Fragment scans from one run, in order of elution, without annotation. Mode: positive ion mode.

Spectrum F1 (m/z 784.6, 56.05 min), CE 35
(586.8 11)
(587.5 100)
(603.1 12)
(620.9 6)
(695.0 6)
(701.6 6)
(713.3 8)
(715.4 7)
(730.9 17)
(731.7 11)
(733.3 11)
(734.4 7)
(747.4 10)
(748.3 16)
(749.3 62)
(764.7 12)
(765.8 16)
(766.8 17)

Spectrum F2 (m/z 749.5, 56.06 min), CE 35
(587.5 100)
(695.4 3)
(713.5 5)
(730.2 3)
(731.4 8)

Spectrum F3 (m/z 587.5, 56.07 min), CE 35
(335.4 3)
(347.3 4)
(357.5 3)
(383.4 5)
(397.3 4)
(457.4 7)
(461.4 4)
(471.3 4)
(475.4 12)
(477.5 16)
(489.4 17)
(495.5 42)
(503.5 11)
(513.5 10)
(517.5 6)
(531.5 4)
(551.5 5)
(569.4 100)

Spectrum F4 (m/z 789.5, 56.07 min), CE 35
(493.3 100)
(494.4 11)
(537.3 40)
(538.4 5)
(771.7 2)

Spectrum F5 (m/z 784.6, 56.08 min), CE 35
(287.2 45)
(505.3 65)
(514.6 46)
(521.4 81)
(536.9 51)
(601.8 41)
(623.5 49)
(669.5 78)
(670.6 39)
(697.5 60)
(698.7 62)
(704.3 40)
(723.4 46)
(725.7 100)
(727.6 49)
(739.2 47)
(749.7 42)
(767.2 75)

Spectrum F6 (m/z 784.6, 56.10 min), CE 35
(507.5 16)
(521.4 16)
(586.5 21)
(587.6 100)
(604.2 22)
(621.0 18)
(695.4 14)
(715.7 13)
(730.9 35)
(733.4 19)
(747.3 20)
(748.4 38)
(749.4 63)
(751.2 11)
(764.2 11)
(765.2 38)
(766.4 39)
(767.6 30)

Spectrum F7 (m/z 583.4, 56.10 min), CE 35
(221.2 7)
(247.1 7)
(277.2 7)
(299.3 6)
(364.3 6)
(369.5 6)
(375.3 7)
(377.3 6)
(385.4 7)
(415.4 9)
(445.3 20)
(477.4 7)
(483.2 6)
(491.3 27)
(525.5 8)
(534.4 6)
(541.4 6)
(565.3 100)

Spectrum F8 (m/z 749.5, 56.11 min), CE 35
(587.5 100)
(607.2 3)
(608.2 2)
(677.5 3)
(695.6 3)
(713.6 4)
(730.3 3)
(731.4 11)

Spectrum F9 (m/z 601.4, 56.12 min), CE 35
(187.1 4)
(221.2 18)
(233.2 5)
(237.2 5)
(299.3 4)
(300.3 5)
(353.3 5)
(375.3 10)
(490.4 5)
(491.4 5)
(507.1 5)
(508.4 13)
(509.4 31)
(521.4 11)
(547.8 4)
(552.1 6)
(565.2 30)
(583.3 100)

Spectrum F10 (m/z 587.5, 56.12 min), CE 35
(275.3 4)
(301.2 4)
(379.3 4)
(395.3 3)
(397.5 3)
(411.4 3)
(471.3 4)
(475.6 9)
(477.5 9)
(489.5 15)
(495.5 33)
(503.3 9)
(513.4 10)
(517.4 4)
(529.5 4)
(531.5 4)
(551.5 7)
(569.4 100)

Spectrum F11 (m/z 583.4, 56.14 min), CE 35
(209.2 9)
(221.2 8)
(247.3 6)
(275.2 6)
(299.2 9)
(359.3 6)
(377.3 6)
(385.2 7)
(397.4 7)
(415.3 9)
(445.4 13)
(477.1 10)
(490.6 6)
(491.4 19)
(533.3 8)
(564.2 11)
(565.3 100)
(566.5 12)

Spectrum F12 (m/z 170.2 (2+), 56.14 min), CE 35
(58.0 26)
(59.0 37)
(60.0 14)
(86.1 2)
(114.1 5)
(140.5 13)
(141.4 3)
(182.2 2)
(210.1 4)
(238.2 38)
(239.4 6)
(252.2 100)
(253.2 14)
(266.3 9)
(280.2 34)
(281.2 5)
(282.2 3)

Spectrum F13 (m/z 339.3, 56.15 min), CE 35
(210.2 41)
(224.2 3)
(252.2 10)
(280.3 100)

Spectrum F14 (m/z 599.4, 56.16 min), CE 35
(203.3 4)
(221.3 28)
(235.1 3)
(299.3 4)
(364.3 5)
(365.3 5)
(377.3 6)
(391.2 10)
(401.3 5)
(413.2 3)
(427.3 5)
(441.4 8)
(493.4 4)
(507.4 100)
(525.3 3)
(563.4 9)
(581.3 64)
(582.3 5)

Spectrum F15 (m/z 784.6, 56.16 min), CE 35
(293.5 18)
(336.1 24)
(347.3 21)
(379.1 36)
(453.0 21)
(467.0 21)
(493.8 18)
(505.5 100)
(521.5 47)
(523.5 26)
(613.1 26)
(680.6 29)
(695.6 32)
(717.2 52)
(726.5 22)
(740.1 42)
(749.6 26)
(766.4 38)

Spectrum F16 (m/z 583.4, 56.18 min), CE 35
(209.1 7)
(221.2 8)
(247.2 9)
(277.2 10)
(363.3 10)
(377.1 7)
(385.3 10)
(387.3 7)
(397.2 9)
(415.4 8)
(443.3 9)
(445.4 17)
(477.2 13)
(491.4 18)
(533.4 7)
(564.6 17)
(565.4 100)
(566.4 10)

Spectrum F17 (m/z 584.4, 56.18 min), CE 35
(209.1 8)
(223.3 9)
(225.2 15)
(283.3 10)
(345.3 14)
(362.4 12)
(363.3 46)
(403.4 10)
(445.5 12)
(446.3 25)
(449.1 11)
(462.2 12)
(491.9 7)
(492.6 12)
(535.1 9)
(541.3 46)
(548.6 8)
(566.3 100)

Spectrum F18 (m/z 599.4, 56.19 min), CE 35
(207.1 4)
(221.1 20)
(247.3 4)
(299.3 3)
(355.2 3)
(377.3 5)
(391.3 9)
(401.4 3)
(415.4 4)
(427.2 4)
(441.4 7)
(493.3 4)
(507.4 100)
(545.4 3)
(563.3 8)
(580.8 6)
(581.4 47)
(582.2 6)

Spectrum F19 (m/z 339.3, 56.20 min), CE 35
(210.1 42)
(224.2 3)
(252.4 11)
(280.2 100)
(321.3 3)

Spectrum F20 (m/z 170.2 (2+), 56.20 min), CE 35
(58.0 25)
(59.0 39)
(60.0 16)
(112.8 3)
(114.1 7)
(140.6 7)
(141.3 2)
(182.2 4)
(210.2 4)
(226.3 3)
(238.2 36)
(239.3 5)
(252.2 100)
(253.4 15)
(266.2 8)
(280.2 31)
(281.2 9)
(282.3 3)

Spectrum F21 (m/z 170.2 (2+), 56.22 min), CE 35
(58.0 26)
(59.0 35)
(60.1 15)
(86.1 3)
(112.7 2)
(114.2 4)
(140.6 10)
(182.1 3)
(210.2 4)
(238.2 36)
(239.3 5)
(252.2 100)
(253.3 14)
(266.2 8)
(268.4 3)
(280.3 36)
(281.3 8)
(282.2 5)

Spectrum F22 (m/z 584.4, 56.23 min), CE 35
(195.2 12)
(197.3 12)
(223.3 27)
(225.3 37)
(283.2 13)
(345.4 19)
(363.3 100)
(445.3 12)
(446.2 38)
(449.3 12)
(462.2 13)
(492.4 15)
(523.5 17)
(535.1 15)
(540.5 14)
(541.4 94)
(565.6 25)
(566.4 97)

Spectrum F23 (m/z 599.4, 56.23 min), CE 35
(203.3 4)
(221.1 19)
(247.1 3)
(299.3 5)
(359.3 3)
(364.2 3)
(377.2 3)
(391.4 6)
(415.2 5)
(427.2 3)
(441.4 10)
(493.4 5)
(507.4 100)
(525.3 3)
(563.4 8)
(580.8 7)
(581.4 32)
(582.1 4)

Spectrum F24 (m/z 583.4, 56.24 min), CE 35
(221.1 11)
(247.3 10)
(277.3 9)
(299.1 6)
(345.2 6)
(385.4 7)
(415.3 10)
(425.4 7)
(445.2 24)
(477.3 10)
(481.4 6)
(491.3 25)
(507.4 6)
(525.4 12)
(541.6 7)
(547.4 6)
(551.7 9)
(565.3 100)

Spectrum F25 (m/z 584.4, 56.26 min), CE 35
(209.2 12)
(221.2 12)
(223.3 21)
(225.1 27)
(283.3 14)
(345.4 16)
(362.5 18)
(363.3 87)
(445.8 33)
(446.4 28)
(449.3 14)
(491.6 11)
(492.4 17)
(523.4 19)
(540.7 36)
(541.4 78)
(552.9 13)
(566.3 100)

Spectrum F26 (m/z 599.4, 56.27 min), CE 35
(203.1 3)
(209.2 3)
(221.2 20)
(299.4 3)
(359.4 3)
(364.3 3)
(377.2 5)
(391.4 4)
(401.3 3)
(415.3 4)
(441.4 7)
(493.6 3)
(507.3 100)
(545.5 3)
(563.4 7)
(580.7 4)
(581.4 40)
(582.4 4)

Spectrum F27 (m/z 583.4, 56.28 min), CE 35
(209.2 7)
(221.3 9)
(247.2 11)
(277.3 9)
(311.3 7)
(335.2 6)
(377.2 12)
(403.3 8)
(415.3 15)
(443.4 11)
(445.3 30)
(465.6 6)
(483.4 7)
(491.3 48)
(525.4 8)
(541.4 12)
(547.4 9)
(565.3 100)

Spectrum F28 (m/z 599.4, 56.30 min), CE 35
(203.1 3)
(209.2 4)
(221.2 20)
(235.0 3)
(287.2 2)
(299.3 3)
(364.4 4)
(377.4 5)
(391.5 3)
(401.3 3)
(415.4 4)
(419.2 3)
(441.4 9)
(493.3 4)
(507.3 100)
(563.4 6)
(581.3 43)
(582.1 4)

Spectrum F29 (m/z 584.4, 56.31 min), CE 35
(183.0 16)
(209.2 19)
(211.3 12)
(223.2 26)
(225.2 38)
(271.2 13)
(345.4 18)
(362.3 18)
(363.2 100)
(403.3 15)
(446.2 27)
(449.0 15)
(462.2 16)
(492.4 25)
(523.4 23)
(541.2 94)
(565.7 15)
(566.4 69)

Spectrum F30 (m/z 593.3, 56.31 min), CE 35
(534.3 100)
(535.3 78)
(536.3 6)
(566.3 4)
(567.4 3)
(576.4 2)

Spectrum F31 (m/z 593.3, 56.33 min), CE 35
(533.4 8)
(534.3 27)
(535.3 100)
(536.3 11)
(563.1 3)
(567.3 3)
(577.4 3)

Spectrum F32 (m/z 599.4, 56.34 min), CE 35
(203.3 2)
(207.2 2)
(209.2 3)
(221.2 16)
(223.2 2)
(299.2 3)
(364.3 3)
(373.4 2)
(377.2 4)
(391.4 6)
(401.3 3)
(415.3 4)
(441.5 7)
(493.3 4)
(507.3 100)
(563.4 7)
(581.3 35)
(582.3 3)

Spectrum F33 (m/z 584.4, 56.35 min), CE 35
(195.1 13)
(207.1 13)
(209.2 17)
(223.3 26)
(225.1 25)
(345.3 25)
(362.1 25)
(363.2 100)
(403.2 19)
(446.3 32)
(449.3 21)
(462.3 16)
(492.4 22)
(523.4 32)
(535.2 16)
(541.2 90)
(548.5 11)
(566.5 73)

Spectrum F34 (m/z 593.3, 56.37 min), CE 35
(533.6 15)
(534.4 100)
(535.3 56)
(536.4 3)
(566.4 3)
(576.3 2)

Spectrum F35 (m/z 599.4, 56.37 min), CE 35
(209.1 3)
(221.2 17)
(247.1 3)
(263.3 3)
(287.3 3)
(355.4 3)
(364.3 5)
(377.3 4)
(391.3 6)
(401.4 3)
(415.2 4)
(441.5 9)
(493.3 5)
(506.8 8)
(507.4 100)
(563.3 10)
(580.7 3)
(581.4 38)

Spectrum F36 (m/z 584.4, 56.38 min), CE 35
(195.3 13)
(197.1 13)
(209.2 19)
(223.3 18)
(225.1 22)
(271.4 19)
(345.1 18)
(362.7 37)
(363.4 100)
(403.4 15)
(446.2 32)
(449.3 31)
(476.4 13)
(492.4 15)
(523.4 33)
(540.5 15)
(541.2 84)
(566.4 81)

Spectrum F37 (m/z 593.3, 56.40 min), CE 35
(533.3 9)
(534.3 50)
(535.3 100)
(536.3 11)
(566.3 3)
(567.3 3)
(577.4 2)

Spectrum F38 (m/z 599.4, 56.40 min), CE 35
(203.2 2)
(209.3 3)
(221.2 16)
(247.2 2)
(299.3 2)
(364.3 4)
(373.3 2)
(377.3 4)
(390.8 3)
(401.4 3)
(415.3 3)
(441.4 8)
(493.3 4)
(507.3 100)
(563.3 7)
(580.7 4)
(581.4 36)
(582.3 2)

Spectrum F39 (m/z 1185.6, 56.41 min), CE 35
(357.4 50)
(376.2 60)
(394.7 64)
(522.4 47)
(658.6 65)
(813.8 70)
(826.9 41)
(838.5 72)
(844.4 48)
(867.5 50)
(872.0 53)
(889.9 51)
(996.6 61)
(1023.2 73)
(1036.9 100)
(1054.4 65)
(1072.0 49)
(1097.4 42)

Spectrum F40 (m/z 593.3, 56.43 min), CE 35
(533.4 7)
(534.5 42)
(535.4 100)
(536.3 11)
(566.3 2)
(567.4 3)
(577.4 3)

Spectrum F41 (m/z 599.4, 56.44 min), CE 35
(209.2 3)
(221.2 18)
(247.3 2)
(287.4 3)
(299.2 3)
(364.3 3)
(373.3 2)
(377.4 5)
(390.4 2)
(391.4 4)
(401.2 3)
(415.3 4)
(441.3 9)
(493.4 6)
(507.4 100)
(545.4 3)
(563.5 8)
(581.3 39)

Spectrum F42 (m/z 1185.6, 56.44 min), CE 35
(593.5 38)
(659.5 31)
(895.4 26)
(906.4 33)
(928.7 26)
(938.1 40)
(956.9 52)
(1001.4 32)
(1066.7 74)
(1082.8 75)
(1089.3 98)
(1093.6 48)
(1097.4 56)
(1138.9 100)
(1143.6 31)
(1144.9 41)
(1167.5 53)
(1185.7 65)

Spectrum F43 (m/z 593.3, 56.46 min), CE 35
(533.3 25)
(534.3 100)
(535.3 18)
(548.3 2)
(566.3 3)
(576.3 2)

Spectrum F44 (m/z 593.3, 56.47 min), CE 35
(533.6 16)
(534.5 62)
(535.3 100)
(536.4 10)
(563.3 2)
(566.3 3)
(567.4 3)
(577.3 3)

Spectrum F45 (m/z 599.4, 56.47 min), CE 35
(221.2 17)
(247.3 3)
(287.2 3)
(299.2 3)
(364.2 4)
(365.3 3)
(373.2 3)
(377.4 6)
(391.3 4)
(401.2 4)
(415.4 4)
(441.5 8)
(493.4 4)
(506.8 7)
(507.5 100)
(563.3 9)
(580.7 6)
(581.4 33)

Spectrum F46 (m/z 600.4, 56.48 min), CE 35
(203.2 4)
(221.2 22)
(222.2 7)
(352.3 7)
(364.3 5)
(377.4 5)
(391.4 6)
(441.5 6)
(442.5 9)
(490.3 5)
(494.5 4)
(507.3 42)
(508.4 100)
(520.4 9)
(563.4 5)
(564.5 10)
(581.5 22)
(582.4 50)

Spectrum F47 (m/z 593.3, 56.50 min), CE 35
(533.3 10)
(534.4 89)
(535.3 100)
(536.3 9)
(563.3 2)
(566.4 4)
(567.3 3)
(576.4 3)
(577.4 3)

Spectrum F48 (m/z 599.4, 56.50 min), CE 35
(203.3 3)
(209.3 3)
(221.2 17)
(223.1 3)
(299.2 3)
(364.3 4)
(365.2 3)
(373.2 3)
(377.2 4)
(391.4 5)
(415.3 5)
(441.3 10)
(493.3 6)
(507.4 100)
(525.4 2)
(563.5 10)
(580.8 8)
(581.4 37)

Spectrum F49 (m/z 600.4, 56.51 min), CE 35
(207.2 5)
(209.1 6)
(221.1 24)
(222.1 6)
(285.3 5)
(352.4 6)
(377.3 6)
(383.3 5)
(441.4 7)
(442.4 8)
(490.5 6)
(494.4 5)
(507.4 53)
(508.3 100)
(520.4 12)
(564.4 16)
(581.4 23)
(582.4 60)

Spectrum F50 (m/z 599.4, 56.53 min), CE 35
(207.2 3)
(221.1 14)
(247.3 2)
(287.3 2)
(299.3 3)
(364.2 4)
(373.4 3)
(377.3 4)
(391.4 4)
(401.4 3)
(415.4 4)
(431.3 2)
(441.4 6)
(493.3 4)
(507.3 100)
(525.5 2)
(563.4 9)
(581.3 39)

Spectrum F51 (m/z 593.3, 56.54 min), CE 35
(533.6 15)
(534.5 56)
(535.3 100)
(536.5 10)
(563.3 2)
(566.3 3)
(567.4 4)
(577.3 3)

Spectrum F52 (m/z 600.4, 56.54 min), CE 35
(221.2 19)
(222.2 6)
(299.3 6)
(352.3 9)
(365.4 5)
(377.4 6)
(391.4 6)
(392.4 5)
(441.5 5)
(442.3 8)
(490.3 7)
(507.3 49)
(508.4 100)
(520.3 9)
(563.5 4)
(564.4 13)
(581.6 32)
(582.4 45)

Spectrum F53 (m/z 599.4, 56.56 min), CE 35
(203.1 3)
(209.3 3)
(221.2 18)
(247.3 3)
(341.4 3)
(364.4 3)
(365.3 3)
(377.2 5)
(391.3 4)
(401.2 3)
(415.4 4)
(441.4 8)
(489.3 2)
(493.3 5)
(507.4 100)
(545.5 3)
(563.4 13)
(581.3 46)

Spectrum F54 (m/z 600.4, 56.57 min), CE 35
(221.2 21)
(222.1 7)
(285.2 5)
(352.1 7)
(378.3 6)
(383.3 8)
(391.4 7)
(392.3 7)
(441.4 7)
(442.4 12)
(494.2 6)
(507.3 50)
(508.3 100)
(520.2 11)
(563.6 7)
(564.4 17)
(581.4 26)
(582.4 64)

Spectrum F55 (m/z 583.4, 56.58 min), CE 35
(209.2 7)
(221.2 8)
(261.1 10)
(311.2 8)
(365.3 9)
(377.3 9)
(385.3 9)
(397.3 11)
(415.3 19)
(429.3 7)
(443.4 7)
(483.4 12)
(491.4 28)
(507.4 10)
(523.4 9)
(525.4 14)
(541.3 9)
(565.3 100)

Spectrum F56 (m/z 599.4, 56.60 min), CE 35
(221.2 19)
(233.3 3)
(235.2 3)
(247.0 3)
(299.2 3)
(364.3 4)
(373.4 3)
(377.3 4)
(391.3 5)
(401.3 3)
(415.4 4)
(419.3 3)
(441.4 7)
(489.4 4)
(493.3 5)
(507.4 100)
(563.4 16)
(581.3 44)

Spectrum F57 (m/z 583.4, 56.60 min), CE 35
(221.2 12)
(261.2 15)
(311.2 13)
(365.4 12)
(375.4 12)
(377.4 12)
(385.4 12)
(391.4 14)
(405.4 10)
(415.4 24)
(429.4 12)
(443.3 10)
(483.5 13)
(491.4 25)
(507.4 16)
(525.4 16)
(541.5 17)
(565.4 100)

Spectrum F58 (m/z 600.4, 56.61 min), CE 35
(221.1 23)
(222.2 9)
(352.3 6)
(365.4 6)
(377.3 10)
(391.3 5)
(392.3 7)
(415.4 7)
(441.5 6)
(442.3 6)
(506.7 6)
(507.4 45)
(508.3 100)
(520.4 8)
(563.6 9)
(564.4 20)
(581.5 31)
(582.4 64)

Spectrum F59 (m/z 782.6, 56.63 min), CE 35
(308.2 33)
(411.2 38)
(455.2 31)
(499.3 38)
(517.5 33)
(527.4 100)
(585.5 99)
(605.3 41)
(652.5 31)
(658.4 40)
(697.4 39)
(714.6 35)
(722.6 85)
(733.3 71)
(736.8 37)
(746.6 36)
(747.3 41)
(764.7 52)

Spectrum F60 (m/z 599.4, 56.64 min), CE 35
(203.2 3)
(209.2 3)
(221.2 17)
(287.3 3)
(299.4 4)
(364.3 4)
(377.3 6)
(391.4 5)
(401.4 3)
(415.3 3)
(441.4 9)
(489.3 3)
(493.4 4)
(507.3 100)
(525.4 3)
(563.3 14)
(580.8 4)
(581.4 38)

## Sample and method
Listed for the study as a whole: Physcomitrium patens, blank sample
Mass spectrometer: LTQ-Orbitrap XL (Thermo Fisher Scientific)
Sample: strain: Gransden; tissue: gametophore; organism: Physcomitrium patens; treatment: control
Data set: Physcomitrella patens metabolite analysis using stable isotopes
